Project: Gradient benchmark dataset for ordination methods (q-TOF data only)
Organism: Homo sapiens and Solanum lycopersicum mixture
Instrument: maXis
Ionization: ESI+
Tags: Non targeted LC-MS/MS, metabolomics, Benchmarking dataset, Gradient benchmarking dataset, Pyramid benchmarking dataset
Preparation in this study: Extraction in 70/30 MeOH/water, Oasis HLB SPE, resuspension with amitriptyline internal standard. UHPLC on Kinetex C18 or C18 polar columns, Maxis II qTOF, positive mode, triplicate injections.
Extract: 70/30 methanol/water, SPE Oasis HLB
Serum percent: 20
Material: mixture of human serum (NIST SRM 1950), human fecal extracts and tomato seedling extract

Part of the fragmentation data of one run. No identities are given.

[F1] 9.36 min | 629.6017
MAIN PEAKS (above 25% of base peak): m/z 297.2791, 265.2531, 247.2426
OTHER PEAKS (below 25%): m/z 135.1167, 298.2828, 149.1323, 248.2446, 266.2559, 177.1641, 163.1481, 121.0998, 139.1118, 181.1583, 191.1784, 153.1275, 167.1430, 195.1728, 109.0993, 111.1153, 209.1922, 165.1627, 97.1011, 151.1474, 123.1170, 111.0791, 205.1948, 125.1321, 213.1864

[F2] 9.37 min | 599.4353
MAIN PEAKS (above 25% of base peak): m/z 321.2790, 437.2189, 303.2676, 375.1989
OTHER PEAKS (below 25%): m/z 283.0475, 322.2834, 439.2171, 187.0260, 438.2250, 395.2067, 201.0421, 199.0296, 349.2021, 335.1883, 213.0432, 183.0323, 374.1988, 121.1001, 223.0645, 339.1099, 135.1154, 269.0318, 133.1005, 237.0806, 181.0518, 109.1000, 304.2715, 297.0629

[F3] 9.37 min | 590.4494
MAIN PEAKS (above 25% of base peak): m/z 377.2370, 359.2261, 210.1266, 321.2773, 401.2366, 219.1344
OTHER PEAKS (below 25%): m/z 378.2390, 400.2724, 419.2474, 189.1231, 335.2251, 360.2306, 400.7744, 402.2405, 219.0183, 95.0858, 322.2829, 363.2204, 98.9763, 303.2694, 134.9962, 211.1339, 198.1274, 336.2276, 113.0600, 420.2442, 121.1004, 461.2557

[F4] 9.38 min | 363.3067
MAIN PEAKS (above 25% of base peak): m/z 121.1011, 145.0999, 159.1158, 285.2583, 105.0696, 187.1488, 131.0842, 135.1161, 91.0547, 107.0841, 119.0855, 247.2451, 93.0695, 173.1339, 95.0854, 133.0992, 303.2665, 147.1161
OTHER PEAKS (below 25%): m/z 161.1333, 163.1454, 117.0674, 286.2594, 149.1337, 135.0790, 174.1374, 123.0793, 160.1194, 81.0292

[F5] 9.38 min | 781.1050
MAIN PEAKS (above 25% of base peak): m/z 403.2819
OTHER PEAKS (below 25%): m/z 404.2854, 400.2743, 400.7761, 210.1276, 219.1331, 401.2776, 321.2788, 401.2374

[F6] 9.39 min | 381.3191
MAIN PEAKS (above 25% of base peak): m/z 121.0999, 95.0850, 145.1010, 159.1174, 91.0541, 109.1011, 93.0690, 285.2587, 133.1008, 107.0848, 321.2771, 131.0845, 173.1330, 119.0841, 303.2665, 135.1170, 113.0592, 247.2418, 147.1160
OTHER PEAKS (below 25%): m/z 105.0699, 137.0959, 149.1313, 161.1322, 117.0695, 95.0490, 123.0796, 121.0646, 135.0793

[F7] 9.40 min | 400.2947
MAIN PEAKS (above 25% of base peak): m/z 377.2357, 359.2285, 321.2796, 335.2256
OTHER PEAKS (below 25%): m/z 133.1027, 189.1232, 125.0208, 105.0696, 135.1166, 109.1000, 378.2381, 360.2280, 98.9749, 113.0576, 116.9852, 303.2694, 121.0982, 95.0845, 210.1286, 145.1010, 119.0799, 322.2790, 131.0861, 198.1271, 159.1203, 285.2578, 177.0084, 134.9960

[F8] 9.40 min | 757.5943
MAIN PEAKS (above 25% of base peak): m/z 403.2815
OTHER PEAKS (below 25%): m/z 404.2855, 377.2661, 378.2696, 405.2885

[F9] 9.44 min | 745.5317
MAIN PEAKS (above 25% of base peak): m/z 307.2268, 583.4384, 259.2052, 333.2407, 584.4391, 241.1956
OTHER PEAKS (below 25%): m/z 403.2800, 334.2454, 161.1335, 107.0882, 213.1603, 365.1323, 308.2320, 157.1016, 187.1485, 133.0997, 231.2101, 105.0712, 147.1159, 260.2072, 121.1011, 95.0871, 367.2280, 134.1043, 145.1011, 149.1287, 173.1336, 231.1743

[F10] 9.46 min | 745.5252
MAIN PEAKS (above 25% of base peak): m/z 307.2266, 259.2059, 583.4354, 333.2443, 121.0978, 584.4492
OTHER PEAKS (below 25%): m/z 173.1321, 241.1960, 161.1308, 308.2339, 147.1150, 133.0991, 215.1783, 145.1007, 231.2096, 185.1347, 491.3889, 159.1164, 91.0530, 119.0865, 135.1151, 334.2464, 95.0879, 175.1524, 157.1032, 131.0827, 213.1596, 149.1317

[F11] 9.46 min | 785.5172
MAIN PEAKS (above 25% of base peak): m/z 403.2837, 184.0749, 491.2597, 405.2974
OTHER PEAKS (below 25%): m/z 404.2857, 535.2869, 406.3095, 492.2636, 317.2081, 536.2949, 307.2230, 335.2506, 537.2996, 131.0844, 491.1808, 191.0023, 299.2078, 105.0702, 782.5839, 127.0350, 385.2682, 307.1884, 783.5106, 185.0377, 185.0706, 297.1829, 529.3973, 605.4302

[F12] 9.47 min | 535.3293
MAIN PEAKS (above 25% of base peak): m/z 311.2171, 104.1110, 188.0323, 247.1687, 309.2032, 135.1176, 501.3915, 235.9671, 202.1605, 533.3704, 113.0592, 91.0590, 196.2430, 257.0593
OTHER PEAKS (below 25%): m/z 110.1021

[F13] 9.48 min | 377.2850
MAIN PEAKS (above 25% of base peak): m/z 113.0595, 95.0476, 295.2619
OTHER PEAKS (below 25%): m/z 277.2502, 215.0155, 337.2074, 219.0244, 121.0645, 125.0169, 170.9857, 83.0499, 189.0134, 224.0340, 160.9635, 204.9798, 213.9856, 125.0957, 319.1795

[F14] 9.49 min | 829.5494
MAIN PEAKS (above 25% of base peak): m/z 519.2921, 377.2697, 566.5464, 567.5563, 551.2845, 552.2833
OTHER PEAKS (below 25%): m/z 378.2616, 195.1399, 277.1396, 375.2437, 731.4374, 313.2730, 333.1962, 277.2582, 439.2269, 109.1046, 295.2590, 335.1720, 520.3046, 179.1407, 437.2094, 470.3246, 477.2809, 826.5179

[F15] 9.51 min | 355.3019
MAIN PEAKS (above 25% of base peak): m/z 113.0593, 95.0486, 277.2524
OTHER PEAKS (below 25%): m/z 295.2638, 114.0631, 278.2549, 96.0513, 296.2679, 109.0648, 119.0860, 133.1006, 91.0524, 121.0993, 107.0845, 127.0731, 105.0715, 95.0840, 135.1138, 93.0730, 81.0710, 97.0651, 96.0895, 163.1492, 87.0429, 115.0677

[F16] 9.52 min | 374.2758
MAIN PEAKS (above 25% of base peak): m/z 113.0609, 369.2297, 295.2609, 351.2262, 98.9740, 95.0480, 219.0179, 191.0241, 277.2542, 116.9872, 95.0861, 333.2076, 177.0044, 125.0213, 352.2234, 370.2336, 173.0096
OTHER PEAKS (below 25%): m/z 153.0069, 134.9982, 267.1245, 205.0373, 103.0216, 175.0266, 149.1293, 140.9848, 271.1118, 215.1302, 216.1393

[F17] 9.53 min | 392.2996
MAIN PEAKS (above 25% of base peak): m/z 136.0389
OTHER PEAKS (below 25%): m/z 374.2684, 108.0443, 154.0506, 110.0593, 137.0415, 348.2910, 138.0520, 95.0849, 109.1001, 239.2376, 375.2722, 206.0807, 234.1134, 164.0324, 220.0968, 248.1308, 290.1761, 262.1443, 318.2064, 123.1164, 111.0791, 276.1524, 111.0684, 349.2977

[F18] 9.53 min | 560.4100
MAIN PEAKS (above 25% of base peak): m/z 277.2543
OTHER PEAKS (below 25%): m/z 197.0511, 173.0123, 295.2651, 183.0308, 95.0492, 411.2018, 199.0430, 187.0291, 201.0453, 113.0562, 399.2021, 209.0787, 169.0178, 181.0491, 381.1972, 188.0354, 278.2582, 309.1818, 237.0750, 277.2124, 226.0294, 211.0986, 199.0154, 171.0328, 225.1244, 138.0540, 279.2294

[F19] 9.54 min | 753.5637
MAIN PEAKS (above 25% of base peak): m/z 377.2666, 399.2512
OTHER PEAKS (below 25%): m/z 378.2719, 400.2538, 403.2821, 379.2705, 401.2672, 125.0202, 295.2638

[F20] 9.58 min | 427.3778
MAIN PEAKS (above 25% of base peak): m/z 201.1630, 189.1625, 215.1788, 147.1156, 175.1492, 161.1317, 177.1624, 159.1157, 163.1473, 187.1490, 173.1342, 409.3494, 119.0854, 135.1174, 145.0990, 202.1679, 133.1013
OTHER PEAKS (below 25%): m/z 121.1023, 109.1013, 149.1310, 199.1490, 193.1573, 95.0837, 410.3449, 229.1989, 203.1748, 165.0910, 255.2061

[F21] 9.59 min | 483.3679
MAIN PEAKS (above 25% of base peak): m/z 465.3348
OTHER PEAKS (below 25%): m/z 481.3659, 335.2530, 95.0844, 201.1626, 466.3355, 187.1526, 229.2315, 251.1242, 263.2549

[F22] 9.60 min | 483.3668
MAIN PEAKS (above 25% of base peak): m/z 465.3361, 466.3378
OTHER PEAKS (below 25%): m/z 481.3694, 481.3198, 154.0884, 335.2513, 175.1488, 336.2523, 239.0980, 203.1855, 481.4060, 215.1929, 481.2689, 358.9868

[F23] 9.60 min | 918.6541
MAIN PEAKS (above 25% of base peak): m/z 490.2953, 491.2965
OTHER PEAKS (below 25%): m/z 337.2552, 508.3105, 338.2560, 469.3206, 492.3072, 900.5948, 882.5676, 319.2415, 339.2631, 357.2779, 236.0883, 192.0686, 526.3183, 358.2841, 470.3327, 154.0504, 864.5934, 320.2477, 509.3207, 108.0448, 295.2412, 213.0891, 527.3140, 865.5945, 846.5516, 337.1951

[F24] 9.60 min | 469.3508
MAIN PEAKS (above 25% of base peak): m/z 213.0893
OTHER PEAKS (below 25%): m/z 214.0899, 201.1637, 215.1781, 207.1735, 410.3407, 119.0820, 203.1805, 409.3438, 91.0550, 295.1553, 247.2056, 147.1160, 107.0862, 187.1498, 451.3215, 163.1428, 227.1793, 130.0636, 175.1334, 201.0223, 187.0390, 146.0586, 213.1643, 189.1599, 281.2232, 159.0907

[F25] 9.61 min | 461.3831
MAIN PEAKS (above 25% of base peak): m/z 149.0957, 165.0911
OTHER PEAKS (below 25%): m/z 150.1011, 205.1231, 177.0914, 427.3581, 137.0961, 163.1105, 191.1097, 231.1358, 189.0906, 217.1204, 189.1274, 219.1407, 203.1076, 121.0996, 139.0754, 201.1671, 359.2972, 147.1173, 175.1128, 150.0620, 179.1107, 187.1465, 428.3535, 166.0988, 187.1150, 203.1457

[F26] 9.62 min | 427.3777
MAIN PEAKS (above 25% of base peak): m/z 165.0908, 191.1063
OTHER PEAKS (below 25%): m/z 205.1220, 149.0959, 177.0910, 189.1642, 166.0951, 163.1091, 203.1094, 201.1646, 135.1169, 159.1158, 137.0970, 215.1787, 175.1135, 151.0728, 147.1143, 133.1012, 217.1245, 175.1488, 121.0975, 177.1649, 187.1474, 187.1131, 95.0822, 233.1526, 109.0986, 219.1408

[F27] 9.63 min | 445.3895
MAIN PEAKS (above 25% of base peak): m/z 165.0916, 149.0957, 205.1238
OTHER PEAKS (below 25%): m/z 191.1040, 203.1068, 177.0912, 166.0950, 150.0983, 151.0784, 217.1232, 189.0895, 163.1083, 231.1355, 219.1357, 427.3550, 203.1417, 429.3391, 179.1027, 175.1147, 189.1251, 216.1125, 201.1283, 137.0966, 187.1127, 93.0702, 204.1105, 233.1480, 135.0806

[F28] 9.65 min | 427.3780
MAIN PEAKS (above 25% of base peak): m/z 165.0909
OTHER PEAKS (below 25%): m/z 205.1219, 191.1073, 177.0906, 149.0963, 203.1067, 163.1118, 166.0946, 137.0958, 219.1390, 175.1115, 189.0919, 187.1124, 189.1272, 206.1247, 231.1391, 201.1262, 203.1433, 217.1237, 109.1003, 179.1060, 135.0793, 204.1110, 192.1098, 178.0941, 173.0965, 233.1516, 190.0961

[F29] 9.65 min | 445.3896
MAIN PEAKS (above 25% of base peak): m/z 165.0913
OTHER PEAKS (below 25%): m/z 205.1232, 191.1060, 177.0909, 203.1068, 219.1378, 166.0931, 149.0964, 231.1398, 163.1110, 189.0916, 217.1220, 175.1124, 427.3556, 137.0954, 204.1114, 187.1111, 206.1252, 190.0986, 203.1420, 189.1294, 179.1075, 151.0767, 201.1307, 289.2176, 173.0944, 185.1339, 245.1519

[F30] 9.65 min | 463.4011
MAIN PEAKS (above 25% of base peak): m/z 165.0914, 205.1229
OTHER PEAKS (below 25%): m/z 191.1070, 177.0914, 427.3563, 203.1073, 149.0959, 166.0948, 219.1378, 231.1382, 163.1128, 175.1122, 189.0918, 203.1446, 217.1234, 206.1268, 428.3590, 189.1271, 201.1269, 187.1131, 137.0958, 345.2788, 233.1540, 139.0746, 245.1537, 179.1059, 275.2013, 192.1108

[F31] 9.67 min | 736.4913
MAIN PEAKS (above 25% of base peak): m/z 308.0912, 179.0485, 165.0909
OTHER PEAKS (below 25%): m/z 233.0596, 162.0218, 309.0928, 166.0934, 428.3628, 245.0565, 181.0450, 189.0349, 180.0508, 291.0618, 290.0789, 429.3651, 310.0895, 234.0612, 605.3969, 205.1207, 215.0474, 116.0168, 292.0640, 137.0962, 161.0393, 734.4748, 164.0162, 142.0266, 203.1051

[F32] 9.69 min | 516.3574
MAIN PEAKS (above 25% of base peak): m/z 178.0492, 160.0388, 238.0702, 134.0583
OTHER PEAKS (below 25%): m/z 179.0527, 196.0606, 144.0556, 132.0417, 284.2670, 135.0597, 161.0408, 162.0545, 238.0119, 239.0836, 140.8964, 153.0441, 131.0849, 178.0077, 174.0531, 104.0470, 145.0645, 197.0707, 513.3508, 256.2621, 317.2784, 145.0995, 514.6508, 116.0471

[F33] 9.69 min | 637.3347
MAIN PEAKS (above 25% of base peak): m/z 581.2427, 525.1807, 337.0233, 582.2448, 393.0892
OTHER PEAKS (below 25%): m/z 526.1814, 552.2657, 147.1144, 469.1244, 579.2645, 295.1097, 239.0474, 394.0836, 393.0377, 583.2710, 634.4369, 189.1635, 338.0248, 283.1026, 551.2667, 177.0515, 336.9572, 635.3758, 175.0130, 165.0867, 527.1889, 581.1725, 553.2766

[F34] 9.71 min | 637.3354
MAIN PEAKS (above 25% of base peak): m/z 581.2415, 525.1785, 393.0874, 337.0235, 582.2462
OTHER PEAKS (below 25%): m/z 526.1826, 469.1149, 147.1163, 239.0479, 394.0895, 583.2481, 338.0276, 295.1096, 470.1194, 189.1651, 552.2707, 527.1855, 260.9971, 175.0142, 227.0458, 283.1113, 449.1486, 395.0938, 240.0507, 91.0546

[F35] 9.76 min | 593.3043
MAIN PEAKS (above 25% of base peak): m/z 533.2561, 335.2463, 226.2161
OTHER PEAKS (below 25%): m/z 505.2292, 534.2608, 590.4539, 348.2575, 461.2233, 185.0102, 279.1173, 281.1262, 184.0741, 591.3851, 491.2254, 591.2457, 104.1037, 257.2479, 207.1476, 349.2578, 432.1857, 461.3570, 520.2598, 331.2313, 282.2218, 533.1996, 198.0845, 277.1421, 434.2457

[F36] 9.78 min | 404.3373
MAIN PEAKS (above 25% of base peak): m/z 120.0795
OTHER PEAKS (below 25%): m/z 166.0867, 121.0822, 121.0640, 103.0553, 95.0854, 149.0614, 201.1577, 247.9349, 131.0487, 118.9672, 117.9541, 140.9838, 208.9624, 402.3340, 246.9944, 127.0762, 151.9835, 225.1310, 112.9967, 133.0512, 148.0745

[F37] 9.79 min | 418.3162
MAIN PEAKS (above 25% of base peak): m/z 136.0388, 152.0336
OTHER PEAKS (below 25%): m/z 218.0801, 154.0480, 108.0435, 236.0890, 135.1176, 232.0995, 110.0581, 180.0280, 278.1360, 247.1183, 400.2793, 137.0448, 164.0305, 204.0612, 107.0832, 331.2107, 260.1376, 265.2500, 161.1313, 206.0790, 93.0713, 220.0962, 306.1674, 222.0709, 250.1109, 264.1221

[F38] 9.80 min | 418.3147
MAIN PEAKS (above 25% of base peak): m/z 136.0386, 152.0346
OTHER PEAKS (below 25%): m/z 154.0496, 108.0448, 400.2846, 236.0905, 250.1066, 204.0649, 218.0827, 121.0999, 180.0277, 232.0970, 264.1203, 222.0800, 246.1156, 137.0419, 278.1368, 138.0532, 265.2587, 260.1312, 110.0589, 95.0852, 134.0226, 109.0993, 163.1466, 382.2731, 302.1747, 149.1320

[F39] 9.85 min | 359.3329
MAIN PEAKS (above 25% of base peak): m/z 95.0848, 109.0999, 123.1150
OTHER PEAKS (below 25%): m/z 137.1319, 111.1142, 81.0671, 97.1009, 93.0696, 263.2746, 96.0862, 281.2854, 121.1011, 151.1439, 124.1404, 107.0873

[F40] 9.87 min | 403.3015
MAIN PEAKS (above 25% of base peak): m/z 137.0585, 177.0910
OTHER PEAKS (below 25%): m/z 138.0619, 113.0589, 191.1043, 125.0228, 163.0727, 151.0789, 178.0946, 95.0481, 109.0653, 121.0637, 149.0950, 247.9373, 135.9670, 163.1125, 135.0802, 133.9713, 331.9583, 355.2194, 153.0924, 133.0643, 373.9707, 165.0899, 355.1607, 116.9830, 115.9642, 163.0126

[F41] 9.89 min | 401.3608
MAIN PEAKS (above 25% of base peak): m/z 137.0591, 177.0910
OTHER PEAKS (below 25%): m/z 191.1061, 163.0753, 138.0627, 109.0641, 178.0935, 151.0753, 121.0637, 149.0972, 135.0799

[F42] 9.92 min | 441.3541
MAIN PEAKS (above 25% of base peak): m/z 158.0334, 305.2818
OTHER PEAKS (below 25%): m/z 306.2848, 199.0731, 160.0496, 159.0369, 176.0455, 200.0778, 165.0921, 147.1167, 135.1154, 353.2377, 422.3130, 303.2659, 159.1195, 133.1028, 123.1143, 137.0593, 149.1313

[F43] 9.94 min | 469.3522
MAIN PEAKS (above 25% of base peak): m/z 187.0368
OTHER PEAKS (below 25%): m/z 188.0388, 213.0873, 305.2827, 98.9847, 205.0539, 189.0447, 214.0927

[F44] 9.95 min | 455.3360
MAIN PEAKS (above 25% of base peak): m/z 173.0216
OTHER PEAKS (below 25%): m/z 174.0244, 95.0854, 437.2971, 161.9838, 144.1023, 165.0941, 191.0317, 121.1003, 181.0787, 228.8961, 105.0696, 85.0284, 205.1222, 149.1314, 157.0164, 185.0132, 198.0647, 452.3282, 206.1220, 175.0238, 189.1302

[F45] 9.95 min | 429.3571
MAIN PEAKS (above 25% of base peak): m/z 165.0911
OTHER PEAKS (below 25%): m/z 151.0752, 167.0692, 161.1358, 177.0927, 133.1014, 136.1205, 189.1641, 369.3483, 163.1472, 201.0968, 157.1007, 191.0807, 346.1917, 179.1041, 221.1216, 173.1360, 179.1771, 160.0988, 427.3380, 187.1141, 135.1200, 187.1538, 213.1549, 97.1019, 205.0876, 137.0579, 175.0788

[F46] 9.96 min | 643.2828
MAIN PEAKS (above 25% of base peak): m/z 641.4376, 291.1967, 641.3996, 133.0993, 193.0869, 183.0440, 183.1110, 175.1207, 519.3372, 93.0532, 184.0805, 313.2594, 341.1784, 294.1910, 173.0115

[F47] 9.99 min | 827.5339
MAIN PEAKS (above 25% of base peak): m/z 519.2932, 381.3120, 520.3065, 566.5517, 357.2752, 407.3152, 414.2922, 485.3730
OTHER PEAKS (below 25%): m/z 567.5535, 339.2659, 335.2485, 549.2604, 416.3033, 221.1495, 449.2889, 503.2893, 483.3083, 418.3074, 380.2971, 408.3336, 197.1296, 566.5046, 204.0868, 469.3243, 565.9086

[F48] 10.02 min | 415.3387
MAIN PEAKS (above 25% of base peak): m/z 136.0390, 152.0354, 253.1954, 271.2067
OTHER PEAKS (below 25%): m/z 154.0506, 232.1004, 204.0662, 180.0292, 108.0421, 218.0828, 264.1212, 157.1015, 246.1130, 400.2864, 121.0978, 250.1077, 254.2004, 159.1151, 133.0998, 197.1324, 109.0983, 119.0857, 222.0762, 147.1173, 135.1169, 260.1262, 278.1404, 107.0861

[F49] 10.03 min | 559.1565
MAIN PEAKS (above 25% of base peak): m/z 286.0098, 301.0648, 357.0684, 305.0164, 358.0746, 268.9919, 227.0331, 302.0624, 557.4055, 375.0923, 303.0214, 224.0708, 376.2199, 123.0366, 163.1183

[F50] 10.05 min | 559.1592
MAIN PEAKS (above 25% of base peak): m/z 301.0590, 225.0566, 226.0434, 227.0388, 287.0074, 223.0655, 224.0622, 357.0718, 356.0677, 228.0336, 355.0693, 358.0791, 302.0636, 300.0666, 285.0161, 286.0123, 299.0592, 282.0568
OTHER PEAKS (below 25%): m/z 359.0804, 215.1731, 269.9980, 209.0107, 119.9886, 268.9978, 358.0559, 175.0606, 165.0912, 305.0233

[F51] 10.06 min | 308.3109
MAIN PEAKS (above 25% of base peak): m/z 252.2303, 91.0538, 112.0747, 235.2027, 109.1029, 119.0841, 210.1889, 140.1094, 219.8745, 84.0845
OTHER PEAKS (below 25%): m/z 184.2058, 158.0281, 109.0646, 175.0787, 161.1367, 218.8638, 94.0661
